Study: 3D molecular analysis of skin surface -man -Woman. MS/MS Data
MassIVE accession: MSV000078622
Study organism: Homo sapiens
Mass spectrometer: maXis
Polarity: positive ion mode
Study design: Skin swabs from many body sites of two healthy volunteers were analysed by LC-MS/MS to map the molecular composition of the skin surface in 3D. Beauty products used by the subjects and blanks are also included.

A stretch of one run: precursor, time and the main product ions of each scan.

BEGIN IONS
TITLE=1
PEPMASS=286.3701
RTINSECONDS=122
115.079 62
129.090 73
133.168 76
156.074 80
215.198 78
220.044 11
231.054 80
243.965 100
244.985 64
246.279 33
247.201 82
251.123 76
270.947 51
END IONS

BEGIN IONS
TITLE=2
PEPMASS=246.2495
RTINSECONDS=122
76.054 44
97.991 34
129.101 30
142.021 28
153.953 41
162.002 45
187.097 100
189.042 41
195.809 49
199.178 35
205.994 30
207.132 44
208.164 43
217.962 21
220.106 42
227.040 31
END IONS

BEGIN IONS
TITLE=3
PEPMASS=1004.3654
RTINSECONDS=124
330.996 43
372.928 57
375.888 27
390.129 5
439.063 40
460.975 36
500.975 28
566.859 32
715.286 21
715.936 23
735.450 41
762.901 31
833.064 53
835.754 24
837.193 41
841.441 40
851.675 35
856.740 24
861.978 6
864.907 13
870.833 24
894.684 10
913.053 19
914.966 31
943.990 100
945.009 38
945.060 26
949.561 19
END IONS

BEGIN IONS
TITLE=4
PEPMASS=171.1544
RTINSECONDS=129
100.038 100
106.957 98
109.099 62
115.962 82
125.989 29
127.036 51
130.007 75
130.973 62
135.082 85
137.963 67
143.957 51
151.025 84
153.090 95
154.035 65
167.070 84
169.049 58
END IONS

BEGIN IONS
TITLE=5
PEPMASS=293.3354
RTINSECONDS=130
106.064 96
117.998 84
118.086 82
136.081 76
139.042 82
153.034 75
160.137 63
206.131 80
211.988 78
216.897 84
220.000 88
221.957 78
234.947 18
250.030 84
250.991 73
255.732 75
272.091 27
273.208 86
276.900 100
291.074 80
291.084 63
291.160 73
291.302 39
END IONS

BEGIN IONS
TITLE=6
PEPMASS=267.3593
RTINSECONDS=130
125.137 35
160.051 32
180.096 42
192.999 32
207.104 38
211.111 36
233.939 30
239.039 41
240.009 26
244.975 29
246.035 26
249.254 15
257.191 38
265.084 57
265.153 100
265.246 10
END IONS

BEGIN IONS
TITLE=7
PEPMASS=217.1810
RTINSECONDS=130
98.978 89
128.063 45
139.035 98
155.068 91
170.971 95
173.978 64
174.015 61
174.932 100
215.055 75
215.088 86
215.271 73
END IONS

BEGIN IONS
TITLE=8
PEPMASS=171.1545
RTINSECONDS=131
86.107 65
86.932 51
114.972 51
117.066 54
125.022 54
125.062 51
126.063 59
128.952 40
131.999 100
154.030 50
155.056 55
155.113 59
155.947 60
169.050 72
END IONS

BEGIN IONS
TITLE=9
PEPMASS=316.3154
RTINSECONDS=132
137.011 78
147.102 83
168.150 65
170.015 67
186.053 73
203.066 100
209.104 70
223.879 83
235.167 60
254.102 68
255.099 47
279.026 93
279.136 88
284.973 68
313.215 45
END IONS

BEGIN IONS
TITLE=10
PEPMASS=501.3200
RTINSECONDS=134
164.989 66
177.033 72
227.097 80
255.207 58
260.935 86
264.129 74
272.111 80
303.115 69
342.150 57
343.126 71
347.133 68
355.103 71
355.302 60
364.797 63
368.939 69
369.115 63
385.151 63
394.980 60
410.995 57
411.064 55
411.164 60
414.941 60
415.784 74
430.039 55
444.399 100
444.962 71
446.415 72
490.785 78
END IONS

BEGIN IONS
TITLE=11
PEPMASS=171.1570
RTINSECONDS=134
111.093 69
122.973 100
126.947 55
130.961 69
143.996 75
147.996 70
152.004 59
154.969 97
169.072 55
END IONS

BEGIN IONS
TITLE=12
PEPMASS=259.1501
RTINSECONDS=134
170.062 48
185.091 46
220.017 60
220.942 52
234.941 47
241.151 24
257.248 100
END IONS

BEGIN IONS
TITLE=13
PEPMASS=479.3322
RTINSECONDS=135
178.054 43
181.056 37
184.069 27
185.079 60
194.051 36
197.088 40
206.054 36
208.035 30
209.079 100
227.093 72
228.094 44
251.095 52
265.113 30
269.113 35
281.088 33
282.111 35
291.157 28
299.125 38
309.043 47
311.117 35
321.880 35
326.066 28
333.026 39
346.022 40
355.963 44
364.934 35
431.117 33
453.327 54
END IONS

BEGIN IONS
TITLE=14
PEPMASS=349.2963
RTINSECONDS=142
81.884 16
122.997 79
123.081 91
199.077 46
204.128 71
206.226 9
211.071 91
241.964 100
254.070 48
254.911 77
260.080 38
270.112 55
272.127 89
276.109 75
303.083 64
319.016 36
347.110 95
END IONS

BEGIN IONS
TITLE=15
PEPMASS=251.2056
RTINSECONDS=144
115.960 64
122.897 63
123.992 95
131.084 90
147.046 68
151.032 58
178.928 56
189.872 58
193.007 64
193.140 59
203.072 73
208.153 86
220.062 70
228.996 68
229.939 44
230.999 56
231.944 100
232.960 56
248.758 41
END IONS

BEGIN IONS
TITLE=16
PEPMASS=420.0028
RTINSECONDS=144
127.050 61
145.036 88
161.082 61
200.005 73
214.027 32
231.908 66
234.128 46
240.166 93
242.076 55
251.991 86
261.925 25
273.086 66
275.176 95
284.124 23
284.299 80
286.985 32
291.126 86
327.202 100
335.172 66
337.185 70
356.710 73
368.946 100
380.919 46
386.227 98
401.237 89
413.236 84
417.234 36
418.263 36
END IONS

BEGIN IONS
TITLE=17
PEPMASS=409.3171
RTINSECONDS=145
166.105 67
204.836 64
227.007 64
236.068 100
252.162 62
255.051 98
277.099 93
278.163 45
310.026 82
315.080 73
329.030 87
329.661 35
341.106 29
363.908 76
368.866 75
370.212 55
373.254 75
373.335 71
375.664 85
382.268 76
384.223 60
401.690 100
405.179 53
END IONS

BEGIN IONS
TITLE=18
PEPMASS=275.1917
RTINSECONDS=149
115.056 11
128.062 26
129.067 11
130.067 27
136.081 13
143.071 13
144.082 13
147.029 14
156.076 21
157.084 10
158.078 14
159.089 37
160.100 14
166.064 12
167.078 13
172.164 13
184.073 30
188.070 22
194.073 18
200.013 15
202.086 100
203.083 11
206.132 10
212.072 12
237.038 15
240.066 15
251.079 15
259.071 14
END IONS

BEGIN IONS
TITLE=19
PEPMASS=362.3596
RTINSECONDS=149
129.078 78
132.102 100
139.028 73
145.053 91
176.063 91
208.098 56
209.098 62
228.845 65
229.122 65
231.066 58
248.987 45
250.090 82
250.972 85
280.934 67
301.133 29
309.077 38
310.050 47
315.038 42
319.653 96
322.991 87
354.155 53
END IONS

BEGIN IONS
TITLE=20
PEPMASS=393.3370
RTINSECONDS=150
116.071 54
150.099 83
150.919 70
169.015 49
173.069 57
173.134 30
185.169 75
211.108 71
214.000 67
236.833 35
241.077 41
242.956 59
246.829 43
280.111 65
309.161 41
309.952 42
310.149 46
311.099 80
325.140 68
329.181 52
333.945 93
334.793 72
339.190 100
351.233 42
369.772 41
376.183 51
377.170 67
391.193 61
END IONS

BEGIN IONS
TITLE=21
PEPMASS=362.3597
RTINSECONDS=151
122.116 48
159.078 100
163.073 44
229.951 56
233.000 64
243.167 61
271.153 75
303.028 22
303.947 66
305.138 50
305.235 52
305.889 92
315.021 69
323.127 47
333.044 61
344.137 66
END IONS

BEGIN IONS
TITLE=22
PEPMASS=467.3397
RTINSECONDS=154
128.065 62
131.877 8
152.156 60
160.091 57
197.176 8
241.052 48
273.043 69
303.108 51
337.181 100
339.205 80
340.188 9
354.054 71
375.931 45
384.750 58
415.216 46
426.247 52
432.952 55
447.251 45
450.181 37
456.977 71
457.726 65
465.261 48
END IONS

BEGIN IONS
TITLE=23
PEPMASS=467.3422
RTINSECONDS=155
77.003 57
158.995 57
174.028 22
204.990 96
216.037 69
246.048 67
265.142 69
308.780 67
343.200 59
347.051 83
351.871 28
355.051 65
355.910 78
357.217 63
363.180 100
378.175 37
381.238 83
392.228 74
405.211 57
413.200 85
417.140 80
429.226 70
447.908 78
464.061 89
END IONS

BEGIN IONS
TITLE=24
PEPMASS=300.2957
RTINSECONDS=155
102.092 32
115.036 46
119.973 32
128.106 91
131.050 75
160.066 11
182.927 77
185.083 79
193.135 100
202.101 82
216.116 77
229.014 66
231.287 70
235.130 75
239.239 46
240.238 66
254.064 91
257.240 57
258.296 34
259.003 55
260.058 88
260.992 79
266.083 59
268.076 59
283.169 66
285.269 88
298.120 54
END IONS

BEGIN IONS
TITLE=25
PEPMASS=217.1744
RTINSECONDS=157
113.022 64
115.881 76
162.910 85
168.976 87
174.993 49
176.983 62
182.900 56
187.206 29
192.999 53
196.997 73
199.134 100
215.134 87
215.178 80
END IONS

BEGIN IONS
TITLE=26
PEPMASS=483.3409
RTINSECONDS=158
137.058 70
152.997 75
156.143 56
158.925 73
173.129 75
198.909 67
229.008 87
262.074 67
269.972 79
301.102 65
310.215 51
315.121 67
344.853 54
344.975 57
355.066 84
373.108 86
378.059 95
379.012 57
407.987 67
422.047 63
422.162 51
422.976 70
435.178 67
436.092 100
444.995 54
471.060 52
475.245 56
481.254 57
END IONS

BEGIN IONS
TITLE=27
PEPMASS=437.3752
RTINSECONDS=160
197.095 84
217.044 71
221.967 96
222.257 39
245.026 71
262.850 65
280.961 100
282.096 90
292.203 69
321.049 53
322.066 71
325.187 63
332.914 78
345.145 69
346.407 88
347.200 94
364.140 75
365.105 73
366.898 86
396.052 94
398.190 65
421.345 63
434.722 98
435.062 73
435.731 86
END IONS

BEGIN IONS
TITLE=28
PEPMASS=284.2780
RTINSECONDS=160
105.073 57
123.043 87
141.990 92
171.135 100
171.166 55
182.980 40
190.967 53
196.074 82
202.121 77
227.109 68
228.001 53
241.114 67
241.906 83
265.142 55
265.256 72
267.155 63
281.705 23
282.133 62
282.156 50
282.193 20
282.246 63
282.280 80
END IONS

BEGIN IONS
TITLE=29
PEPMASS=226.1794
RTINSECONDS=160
113.980 86
115.956 53
131.005 66
140.975 75
142.983 63
143.016 93
145.958 58
151.110 93
157.991 80
167.096 63
169.046 83
181.005 93
181.026 14
182.083 37
184.968 80
190.967 31
195.103 78
198.118 76
202.016 100
207.135 59
209.153 73
END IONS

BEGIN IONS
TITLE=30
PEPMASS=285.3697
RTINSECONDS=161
103.075 62
107.052 74
110.858 50
121.041 59
157.017 19
157.871 62
167.068 72
177.007 55
188.023 33
202.106 66
204.080 72
204.117 69
216.046 36
242.011 59
255.131 34
266.053 72
283.146 100
283.181 86
END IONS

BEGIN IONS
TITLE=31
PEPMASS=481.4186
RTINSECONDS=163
98.007 48
112.974 64
137.060 100
152.144 49
158.088 45
161.067 36
196.182 51
208.096 57
217.149 57
221.072 45
277.102 42
281.141 54
309.130 39
315.124 49
316.134 55
343.038 51
344.901 39
355.917 40
401.152 35
402.939 44
435.378 47
445.390 56
451.283 42
463.122 54
463.165 38
464.820 44
467.229 34
472.698 40
END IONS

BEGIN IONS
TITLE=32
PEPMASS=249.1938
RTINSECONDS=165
112.986 52
115.058 50
116.061 48
117.075 50
128.065 53
129.069 48
131.018 93
131.089 90
141.069 66
151.117 52
155.054 44
157.064 48
161.051 48
168.010 65
175.114 50
187.081 50
189.044 40
203.781 65
208.133 57
211.001 58
213.058 39
216.086 44
227.106 52
229.143 72
231.102 100
232.075 43
233.112 78
234.146 48
END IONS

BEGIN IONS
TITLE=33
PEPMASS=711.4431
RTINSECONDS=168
214.860 61
291.092 80
294.851 77
305.078 62
308.025 61
313.102 64
349.104 55
356.233 53
367.027 68
369.061 48
371.251 56
417.323 56
421.757 44
424.261 48
456.208 65
505.120 58
512.206 58
519.145 58
538.161 97
539.131 53
565.032 79
570.384 50
613.034 56
625.172 44
629.213 79
633.262 74
663.224 100
709.429 70
END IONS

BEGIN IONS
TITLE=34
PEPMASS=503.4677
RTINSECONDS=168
179.099 75
182.082 79
199.178 80
216.116 64
248.981 54
275.076 98
279.113 87
302.993 75
303.167 50
309.203 59
322.884 57
335.073 71
395.062 59
398.939 50
412.998 50
413.095 48
413.256 55
428.386 45
429.861 45
441.970 57
446.276 64
449.986 96
462.129 75
463.491 79
465.699 98
490.229 45
495.083 100
500.013 64
END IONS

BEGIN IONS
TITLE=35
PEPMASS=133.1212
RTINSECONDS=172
112.030 61
113.965 100
115.969 50
END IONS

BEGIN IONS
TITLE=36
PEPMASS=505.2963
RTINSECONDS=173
91.124 49
127.075 62
128.066 60
133.087 67
147.119 55
171.112 40
206.975 55
209.090 54
211.161 42
221.040 40
246.135 56
263.141 46
267.153 56
270.777 44
273.027 55
311.138 54
318.171 100
331.159 44
335.223 73
341.047 44
395.138 67
413.249 49
415.257 56
449.101 61
460.984 53
489.147 46
502.214 55
503.780 48
END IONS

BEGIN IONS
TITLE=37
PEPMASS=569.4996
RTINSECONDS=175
114.038 56
122.063 58
159.078 68
167.073 60
181.044 100
184.056 67
217.085 67
228.121 73
231.102 45
249.110 54
286.969 44
291.146 44
314.022 58
325.183 60
339.953 41
350.023 46
352.024 51
395.090 47
403.986 59
413.083 78
414.005 63
506.167 68
519.508 69
525.228 41
539.126 63
567.167 41
567.347 40
567.807 50
END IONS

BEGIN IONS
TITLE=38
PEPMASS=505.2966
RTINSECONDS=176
131.052 75
135.013 71
137.092 63
163.062 63
177.086 81
181.045 63
187.089 84
189.121 84
231.995 70
232.754 62
248.049 65
254.058 65
262.102 73
279.083 83
314.103 71
317.079 70
350.220 84
353.138 62
365.903 71
376.938 63
379.147 95
402.672 73
412.169 62
413.248 65
467.810 68
488.267 62
495.441 94
501.768 100
END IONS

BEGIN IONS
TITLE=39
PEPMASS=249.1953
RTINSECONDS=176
93.070 56
115.053 69
117.034 74
128.059 81
161.987 94
163.971 26
187.094 78
188.986 72
189.089 83
190.157 100
191.102 65
193.979 59
214.851 91
233.082 69
END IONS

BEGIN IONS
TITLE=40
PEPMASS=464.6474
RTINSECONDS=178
110.072 61
118.089 61
129.103 51
133.860 64
154.806 88
171.072 56
205.113 62
211.977 75
237.194 60
244.898 64
253.088 57
262.112 54
266.183 54
332.112 58
377.843 68
403.939 58
413.920 53
415.225 57
428.262 53
455.495 89
457.956 75
458.080 54
459.737 82
459.747 74
459.760 100
459.997 76
460.245 79
462.151 58
END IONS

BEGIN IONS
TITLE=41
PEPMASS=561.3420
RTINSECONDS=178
130.159 52
137.055 18
137.079 66
183.056 84
199.819 12
217.974 96
273.030 82
280.154 72
303.111 82
319.148 72
321.131 86
335.106 100
382.144 84
405.007 68
408.020 68
411.229 52
419.281 66
456.170 78
476.074 44
487.107 64
497.153 66
502.129 56
504.146 60
526.990 48
532.017 92
540.277 54
547.418 84
END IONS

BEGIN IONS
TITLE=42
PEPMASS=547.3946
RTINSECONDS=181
150.077 28
181.056 43
235.042 29
254.124 40
257.948 27
270.819 20
308.200 27
313.937 41
321.933 27
330.786 39
345.940 25
358.278 34
377.015 27
389.110 37
401.076 49
438.947 28
468.735 42
479.470 28
482.542 39
491.225 23
516.212 12
526.506 40
526.990 100
531.264 22
532.935 53
538.516 33
542.684 18
545.217 36
END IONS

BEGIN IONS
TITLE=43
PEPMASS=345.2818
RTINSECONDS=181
94.943 45
121.030 34
131.000 32
133.064 52
137.060 100
151.077 44
157.059 36
159.038 46
163.075 36
181.049 36
188.113 44
189.091 34
191.088 31
227.181 52
232.887 38
233.033 48
242.983 40
247.079 46
294.049 53
295.130 76
296.141 42
306.028 34
311.222 39
319.923 40
325.097 36
326.095 37
327.167 37
327.202 40
END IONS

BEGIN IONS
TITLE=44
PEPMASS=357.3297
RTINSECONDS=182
159.068 29
176.044 31
176.092 23
179.013 18
184.991 23
203.112 24
216.124 25
225.935 34
226.004 23
228.178 32
233.182 25
250.155 100
253.095 48
266.183 27
291.190 42
295.125 26
297.145 25
299.251 20
303.163 30
312.026 29
316.045 32
317.079 37
324.208 19
325.215 32
328.031 31
331.115 31
339.150 33
355.204 22
END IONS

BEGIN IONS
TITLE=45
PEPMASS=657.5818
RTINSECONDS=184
143.066 70
183.975 84
194.076 73
208.041 82
267.161 77
283.159 73
307.125 68
312.103 57
314.978 89
344.428 73
359.032 80
379.166 68
418.088 75
428.213 82
431.071 61
436.046 64
470.296 59
475.171 61
489.974 71
493.190 75
515.995 79
517.085 100
560.072 63
566.816 55
574.263 55
654.755 73
655.071 88
655.219 75
END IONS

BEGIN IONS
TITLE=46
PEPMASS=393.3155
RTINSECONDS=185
90.868 87
123.045 87
133.060 82
149.019 50
177.007 70
181.045 61
183.102 38
191.075 91
196.941 55
203.052 68
249.141 95
263.079 77
279.159 66
283.092 54
290.091 59
299.048 70
305.026 64
311.176 71
319.105 57
321.045 75
322.076 70
328.193 100
337.090 39
340.089 91
349.063 96
350.082 59
391.192 61
391.319 61
END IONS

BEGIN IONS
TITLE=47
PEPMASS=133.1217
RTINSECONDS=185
91.025 96
118.054 100
END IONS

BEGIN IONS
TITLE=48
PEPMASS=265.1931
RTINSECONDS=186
91.054 23
102.048 31
115.055 30
116.061 24
117.068 33
128.061 24
130.987 26
144.058 35
145.065 25
147.039 31
156.058 42
160.842 28
166.870 26
168.150 32
173.061 58
174.078 38
190.059 78
203.074 27
205.090 100
206.093 56
213.163 23
217.084 51
218.085 22
232.093 40
235.093 58
239.914 22
245.138 35
263.134 26
END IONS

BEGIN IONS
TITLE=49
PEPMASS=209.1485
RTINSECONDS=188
91.061 60
106.046 100
119.053 67
133.099 50
134.037 62
147.034 90
148.047 68
149.063 67
152.953 82
177.050 77
178.057 68
180.080 72
185.966 67
191.073 53
193.157 53
END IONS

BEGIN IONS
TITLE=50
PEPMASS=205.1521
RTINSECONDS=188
113.966 100
114.023 22
115.058 79
122.984 72
128.941 66
131.977 24
162.999 22
172.983 72
186.961 71
187.086 88
END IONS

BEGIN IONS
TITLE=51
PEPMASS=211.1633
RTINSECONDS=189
99.131 54
104.958 48
107.054 72
111.845 49
118.009 41
123.123 51
125.133 47
131.000 49
146.035 51
163.108 43
163.991 68
165.009 44
167.068 37
169.113 49
170.010 56
172.107 56
175.103 56
176.050 61
177.056 46
181.083 64
186.985 57
191.075 54
193.990 57
194.059 40
195.119 38
200.852 51
209.074 39
209.113 100
END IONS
